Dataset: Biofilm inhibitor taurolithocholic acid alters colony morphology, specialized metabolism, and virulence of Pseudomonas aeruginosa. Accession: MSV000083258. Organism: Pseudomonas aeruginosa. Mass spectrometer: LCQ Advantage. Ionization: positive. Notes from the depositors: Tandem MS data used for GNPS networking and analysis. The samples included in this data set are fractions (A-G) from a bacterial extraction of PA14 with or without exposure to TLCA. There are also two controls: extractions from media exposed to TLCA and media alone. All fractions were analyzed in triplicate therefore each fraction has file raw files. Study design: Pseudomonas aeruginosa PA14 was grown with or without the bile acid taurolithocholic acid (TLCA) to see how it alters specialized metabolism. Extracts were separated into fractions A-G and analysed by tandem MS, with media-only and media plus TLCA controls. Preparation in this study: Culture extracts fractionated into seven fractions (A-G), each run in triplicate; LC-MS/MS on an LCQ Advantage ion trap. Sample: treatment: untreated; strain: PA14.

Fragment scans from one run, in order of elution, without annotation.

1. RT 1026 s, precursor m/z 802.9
strong (>30%): 803.1 774.6 431.8 412.9 411.8 380.8
medium (5-30%): 534.0 348.9

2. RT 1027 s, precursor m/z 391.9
strong (>30%): 278.6 260.3 166.7 148.9
weak (<5%): 279.6 112.5

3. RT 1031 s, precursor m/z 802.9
strong (>30%): 413.0
medium (5-30%): 753.0 739.6 616.8 360.9

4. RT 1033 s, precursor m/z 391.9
strong (>30%): 278.7 260.3 166.7 148.9
medium (5-30%): 180.6 112.6
weak (<5%): 163.0

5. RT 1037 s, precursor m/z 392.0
strong (>30%): 278.6 260.4 166.6 148.9
medium (5-30%): 279.7 277.8
weak (<5%): 112.1

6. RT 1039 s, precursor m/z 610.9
strong (>30%): 387.5 355.8 354.8
medium (5-30%): 611.1 575.9 488.9 446.9 401.2 386.8 385.9 372.6 328.9 298.9 284.6 267.8 239.5
weak (<5%): 285.7

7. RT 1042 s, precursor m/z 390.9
strong (>30%): 278.7 166.7 148.9
medium (5-30%): 260.3
weak (<5%): 163.0 112.6

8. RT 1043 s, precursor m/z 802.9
strong (>30%): 803.0 690.1
medium (5-30%): 436.6

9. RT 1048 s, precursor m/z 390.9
strong (>30%): 278.7 166.7 148.9
medium (5-30%): 260.4 180.5
weak (<5%): 277.9 112.4

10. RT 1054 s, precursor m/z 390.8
strong (>30%): 278.7 166.6 148.9
medium (5-30%): 260.4 162.9

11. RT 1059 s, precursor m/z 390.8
strong (>30%): 278.6 166.6 148.9
medium (5-30%): 260.3 180.6

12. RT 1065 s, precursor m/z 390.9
strong (>30%): 278.7 166.7 148.9
medium (5-30%): 278.0 260.3

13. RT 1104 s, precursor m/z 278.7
strong (>30%): 204.6 148.8
medium (5-30%): 278.6 222.7 203.5 166.7

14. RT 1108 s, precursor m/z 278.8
strong (>30%): 204.5 148.8
medium (5-30%): 260.8 203.6 166.4 162.7
weak (<5%): 259.7 222.5 149.7

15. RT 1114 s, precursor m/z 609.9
strong (>30%): 354.8
medium (5-30%): 386.1 372.3 370.7 298.6 284.6 282.7 266.8 238.6
weak (<5%): 385.1

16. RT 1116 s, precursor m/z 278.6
strong (>30%): 204.5 148.7
medium (5-30%): 278.5 203.4 201.5 166.7 148.1
weak (<5%): 214.5

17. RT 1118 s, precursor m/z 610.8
strong (>30%): 354.7
medium (5-30%): 592.4 415.9 414.8 386.4 370.8 355.7 299.6 298.5 284.5 238.6

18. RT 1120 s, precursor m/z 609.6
strong (>30%): 504.4 401.1 354.7 238.8

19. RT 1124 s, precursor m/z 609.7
strong (>30%): 354.8
medium (5-30%): 593.4 414.6 386.5 365.1 284.6 281.2 266.7
weak (<5%): 488.7 418.5

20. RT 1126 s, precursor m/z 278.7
strong (>30%): 204.6 148.9
medium (5-30%): 260.9 166.7
weak (<5%): 222.7 198.1

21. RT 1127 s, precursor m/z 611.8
strong (>30%): 355.8 354.8
medium (5-30%): 593.8 577.8 447.4 388.6 387.4 386.6 371.9 356.7 299.3 298.4 285.4 284.6 254.4 239.3 238.1 225.3

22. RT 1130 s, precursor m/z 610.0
strong (>30%): 354.8
medium (5-30%): 386.3 372.5 370.6 298.4 284.6 282.6 280.8 266.7 238.6
weak (<5%): 488.6 432.5

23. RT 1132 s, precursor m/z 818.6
strong (>30%): 818.4 817.0 740.7 707.1
medium (5-30%): 800.9 729.1 721.9 713.3 700.4

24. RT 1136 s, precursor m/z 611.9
strong (>30%): 356.8 355.9 354.9
medium (5-30%): 593.3 577.9 490.7 386.5 373.5 371.8 371.0 299.6 298.8 285.9 284.8 268.1 238.5
weak (<5%): 316.9 284.1

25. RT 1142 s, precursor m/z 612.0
strong (>30%): 356.7 355.8 354.8
medium (5-30%): 593.8 578.6 490.8 415.6 387.9 386.3 374.6 372.7 371.9 300.6 298.6 286.6 270.0 251.0 238.6

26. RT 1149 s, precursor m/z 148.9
strong (>30%): 148.9 116.6
medium (5-30%): 136.4 134.4 133.5 130.9 120.9 84.6
weak (<5%): 92.5

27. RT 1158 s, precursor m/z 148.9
strong (>30%): 148.9 116.6
medium (5-30%): 134.7 134.0 130.6 120.8 115.9 112.6 106.8 84.8
weak (<5%): 104.4

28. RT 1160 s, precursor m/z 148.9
strong (>30%): 148.9 134.3 116.6
medium (5-30%): 116.0
weak (<5%): 135.5 134.9 102.2

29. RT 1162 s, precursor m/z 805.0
strong (>30%): 414.0 413.0
medium (5-30%): 804.7 787.2
weak (<5%): 754.1

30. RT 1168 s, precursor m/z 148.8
strong (>30%): 148.7 116.6
medium (5-30%): 134.4 117.4 72.7 42.8
weak (<5%): 104.7
